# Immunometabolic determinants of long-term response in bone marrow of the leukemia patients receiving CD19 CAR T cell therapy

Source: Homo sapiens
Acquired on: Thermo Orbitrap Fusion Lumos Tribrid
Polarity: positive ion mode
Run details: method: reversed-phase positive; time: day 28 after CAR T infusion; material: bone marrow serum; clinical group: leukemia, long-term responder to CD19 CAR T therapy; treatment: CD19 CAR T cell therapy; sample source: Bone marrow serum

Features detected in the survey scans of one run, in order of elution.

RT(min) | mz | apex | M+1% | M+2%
0.07 | 137.9870 | 3.2e6 | - | -
0.07 | 138.9861 | 2.7e6 | - | -
0.07 | 140.9820 | 2.5e6 | 7 | 10
0.07 | 125.9862 | 1.2e6 | - | -
0.07 | 130.0079 | 8.6e5 | - | -
0.14 | 130.0079 | 9.8e5 | - | -
0.16 | 125.9862 | 1.3e6 | - | -
0.21 | 140.9820 | 2.2e6 | - | -
0.21 | 130.0079 | 1.0e6 | - | -
0.22 | 126.1364 | 9.0e5 | - | -
0.27 | 125.9862 | 1.5e6 | - | -
0.31 | 140.9819 | 2.2e6 | - | -
0.32 | 130.9664 | 1.3e6 | - | -
0.34 | 126.1364 | 7.7e5 | - | -
0.36 | 130.0079 | 1.0e6 | - | -
0.43 | 130.0079 | 9.9e5 | - | -
0.43 | 181.9928 | 7.7e5 | - | -
0.47 | 116.9662 | 4.5e6 | - | -
0.47 | 126.1365 | 7.9e5 | - | -
0.49 | 138.9861 | 2.5e6 | - | -
0.49 | 141.9586 | 5.4e6 | - | -
0.50 | 125.9862 | 1.5e6 | - | -
0.51 | 116.9662 | 4.7e6 | - | -
0.51 | 126.1365 | 7.8e5 | - | -
0.53 | 130.9664 | 1.1e6 | - | -
0.53 | 145.0495 | 9.5e5 | - | -
0.57 | 137.9869 | 2.6e6 | - | -
0.57 | 130.0079 | 9.7e5 | - | -
0.59 | 125.9862 | 1.5e6 | - | -
0.59 | 126.1364 | 8.2e5 | - | -
0.66 | 126.1364 | 8.5e5 | - | -
0.69 | 355.0700 | 4.6e6 | 29 | 17
0.69 | 135.9454 | 7.2e5 | - | -
0.70 | 373.0985 | 2.5e6 | 26 | -
0.70 | 223.0639 | 1.2e6 | - | -
0.71 | 125.9862 | 1.5e6 | - | -
0.75 | 140.9820 | 2.1e6 | - | -
0.75 | 130.9664 | 1.0e6 | - | -
0.75 | 130.0079 | 9.0e5 | - | -
0.76 | 195.1227 | 1.9e6 | 10 | -
0.76 | 144.9611 | 8.4e5 | - | -
0.78 | 235.1807 | 1.4e6 | 16 | -
0.78 | 126.1364 | 8.2e5 | - | -
0.79 | 116.9662 | 5.8e6 | - | -
0.79 | 372.1017 | 4.2e6 | - | -
0.80 | 141.9586 | 5.9e6 | - | -
0.80 | 110.0086 | 2.2e6 | - | -
0.82 | 143.9967 | 1.2e6 | - | -
0.82 | 132.9980 | 7.9e5 | - | -
0.82 | 126.1364 | 7.5e5 | - | -
0.83 | 102.9702 | 1.1e6 | - | -
0.84 | 105.0033 | 1.4e6 | - | -
0.84 | 200.9721 | 1.2e6 | - | -
0.85 | 129.0200 | 3.3e6 | 8 | 4
0.85 | 263.9470 | 1.5e6 | 20 | 21
0.85 | 100.0244 | 1.1e6 | - | -
0.85 | 239.1491 | 7.4e5 | - | -
0.86 | 140.9820 | 1.8e6 | - | -
0.86 | 152.0360 | 1.5e6 | 10 | 7
0.86 | 235.9522 | 1.1e6 | - | -
0.86 | 156.0142 | 1.1e6 | 15 | -
0.86 | 237.9481 | 8.8e5 | 19 | 22
0.88 | 111.0095 | 2.9e6 | 7 | 5
0.88 | 153.0328 | 1.8e6 | 6 | -
0.88 | 143.9968 | 1.3e6 | - | -
0.88 | 102.9703 | 1.1e6 | - | -
0.88 | 132.9982 | 1.1e6 | 11 | 16
0.88 | 123.0403 | 9.4e5 | - | -
0.89 | 116.0704 | 8.3e5 | - | -
0.90 | 133.0970 | 1.2e6 | - | -
0.90 | 130.0862 | 3.8e6 | - | -
0.91 | 220.9348 | 1.5e6 | - | -
0.91 | 244.9149 | 1.1e6 | - | -
0.91 | 380.8896 | 9.9e5 | - | -
0.92 | 288.9221 | 2.8e6 | - | -
0.92 | 204.9570 | 2.7e6 | - | -
0.92 | 696.8456 | 1.6e6 | - | -
0.92 | 658.8735 | 1.0e6 | - | -
0.92 | 312.9024 | 9.1e5 | - | -
0.93 | 408.9194 | 4.5e6 | 18 | -
0.93 | 884.8306 | 3.4e6 | 27 | 21
0.93 | 340.9318 | 3.1e6 | - | -
0.93 | 424.8966 | 2.0e6 | - | -
0.93 | 628.8582 | 1.6e6 | - | -
0.93 | 492.8838 | 1.5e6 | - | -
0.93 | 356.9091 | 1.4e6 | - | -
0.93 | 560.8710 | 1.4e6 | - | -
0.93 | 597.8737 | 9.1e5 | - | -
0.93 | 968.7938 | 8.2e5 | - | -
0.94 | 680.8690 | 4.4e6 | 25 | 18
0.94 | 544.8943 | 3.9e6 | - | -
0.94 | 612.8816 | 3.7e6 | 27 | 19
0.94 | 759.8537 | 2.5e6 | 31 | -
0.94 | 861.8341 | 2.5e6 | 38 | -
0.94 | 691.8664 | 2.5e6 | 32 | -
0.94 | 623.8791 | 2.0e6 | 26 | -
0.94 | 764.8330 | 1.7e6 | - | -
0.94 | 767.8414 | 1.7e6 | - | -
0.94 | 963.8154 | 1.6e6 | 37 | -
0.94 | 832.8202 | 1.6e6 | - | -
0.94 | 801.8350 | 1.4e6 | 60 | -
0.94 | 900.8074 | 1.4e6 | - | -
0.94 | 631.8672 | 1.4e6 | - | -
0.94 | 869.8221 | 1.3e6 | - | -
0.94 | 937.8098 | 1.2e6 | - | -
0.94 | 195.0992 | 1.1e6 | - | -
0.94 | 930.3233 | 9.3e5 | 95 | -
0.94 | 964.3161 | 8.5e5 | 70 | -
0.94 | 760.3548 | 8.4e5 | 93 | -
0.94 | 794.3488 | 8.3e5 | 129 | -
0.94 | 1063.7920 | 8.1e5 | - | -
0.95 | 748.8559 | 4.5e6 | 22 | -
0.95 | 816.8435 | 3.9e6 | 26 | 19
0.95 | 476.9066 | 3.6e6 | - | -
0.95 | 725.8602 | 2.7e6 | 44 | -
0.95 | 827.8410 | 2.5e6 | - | -
0.95 | 793.8471 | 2.5e6 | 43 | -
0.95 | 657.8727 | 2.2e6 | - | -
0.95 | 895.8281 | 2.1e6 | - | -
0.95 | 733.8480 | 2.1e6 | - | -
0.95 | 835.8283 | 1.9e6 | - | -
0.95 | 699.8541 | 1.7e6 | 35 | -
0.95 | 665.8608 | 1.6e6 | - | -
0.95 | 1031.8017 | 1.5e6 | - | -
0.95 | 903.8158 | 1.4e6 | 45 | -
0.95 | 971.8032 | 1.2e6 | 56 | -
0.95 | 1201.7711 | 1.2e6 | - | -
0.95 | 1039.7909 | 1.0e6 | - | -
0.95 | 589.8853 | 1.0e6 | - | -
0.95 | 896.3289 | 1.0e6 | - | -
0.95 | 791.8443 | 1.0e6 | - | -
0.95 | 1073.7847 | 1.0e6 | - | -
0.95 | 1005.7969 | 9.8e5 | - | -
0.95 | 1088.7922 | 9.4e5 | - | -
0.95 | 862.3355 | 9.0e5 | 106 | -
0.95 | 273.9458 | 8.9e5 | - | -
0.95 | 828.3419 | 8.6e5 | - | -
0.95 | 1099.7898 | 7.9e5 | - | -
0.96 | 952.8184 | 2.4e6 | 27 | -
0.96 | 1020.8054 | 1.6e6 | - | -
0.96 | 788.9477 | 9.7e5 | - | -
0.96 | 877.8089 | 8.7e5 | - | -
0.96 | 692.3675 | 8.2e5 | 98 | -
0.96 | 893.8251 | 7.7e5 | - | -
0.97 | 393.0833 | 2.7e6 | 32 | -
0.97 | 997.8092 | 2.5e6 | - | -
0.97 | 1065.7963 | 2.2e6 | - | -
0.97 | 116.0706 | 1.8e6 | - | -
0.97 | 666.9890 | 1.7e6 | - | -
0.97 | 1229.4240 | 1.6e6 | - | -
0.97 | 652.9733 | 1.0e6 | - | -
0.97 | 584.9858 | 8.5e5 | - | -
0.97 | 1167.7743 | 8.4e5 | - | -
0.97 | 825.8385 | 7.7e5 | - | -
0.97 | 847.8855 | 7.4e5 | - | -
0.98 | 1246.7618 | 5.5e6 | 26 | -
0.98 | 975.3144 | 5.3e6 | - | -
0.98 | 567.3906 | 2.3e6 | - | -
0.98 | 1161.4365 | 2.3e6 | - | -
0.98 | 929.4876 | 2.2e6 | 139 | -
0.98 | 952.1502 | 2.2e6 | - | -
0.98 | 1020.4717 | 2.0e6 | - | -
0.98 | 1043.1341 | 1.7e6 | - | -
0.98 | 1288.7418 | 1.7e6 | - | -
0.98 | 1201.4352 | 1.6e6 | - | -
0.98 | 752.9133 | 1.5e6 | - | -
0.98 | 734.9762 | 1.5e6 | - | -
0.98 | 1116.4469 | 1.5e6 | - | -
0.98 | 1179.1096 | 1.4e6 | - | -
0.98 | 313.0361 | 1.3e6 | - | -
0.98 | 888.8877 | 1.3e6 | - | -
0.98 | 1139.1072 | 1.3e6 | - | -
0.98 | 718.9197 | 1.3e6 | - | -
0.98 | 516.9981 | 1.2e6 | - | -
0.98 | 1349.2441 | 1.1e6 | - | -
0.98 | 820.9005 | 1.1e6 | - | -
0.98 | 927.8181 | 1.1e6 | - | -
0.98 | 201.0733 | 1.1e6 | - | -
0.98 | 1133.7837 | 1.1e6 | - | -
0.98 | 980.4717 | 1.1e6 | - | -
0.98 | 1003.4685 | 1.0e6 | - | -
0.98 | 655.8699 | 9.9e5 | - | -
0.98 | 472.9020 | 9.4e5 | - | -
0.98 | 677.9181 | 8.9e5 | - | -
0.98 | 859.8322 | 8.8e5 | - | -
0.98 | 711.9111 | 8.8e5 | - | -
0.98 | 745.9058 | 8.7e5 | - | -
0.98 | 1224.4345 | 8.6e5 | - | -
0.98 | 1269.7593 | 8.4e5 | - | -
0.98 | 813.8920 | 7.9e5 | - | -
0.98 | 723.8575 | 7.8e5 | - | -
0.98 | 1337.4094 | 7.8e5 | - | -
0.98 | 1292.4214 | 7.7e5 | - | -
0.98 | 1024.8601 | 7.4e5 | - | -
0.99 | 1020.1377 | 3.2e6 | - | -
0.99 | 178.2898 | 3.1e6 | - | -
0.99 | 1348.7411 | 2.5e6 | - | -
0.99 | 177.0611 | 2.5e6 | - | -
0.99 | 327.0517 | 2.4e6 | - | -
0.99 | 173.0785 | 2.4e6 | - | -
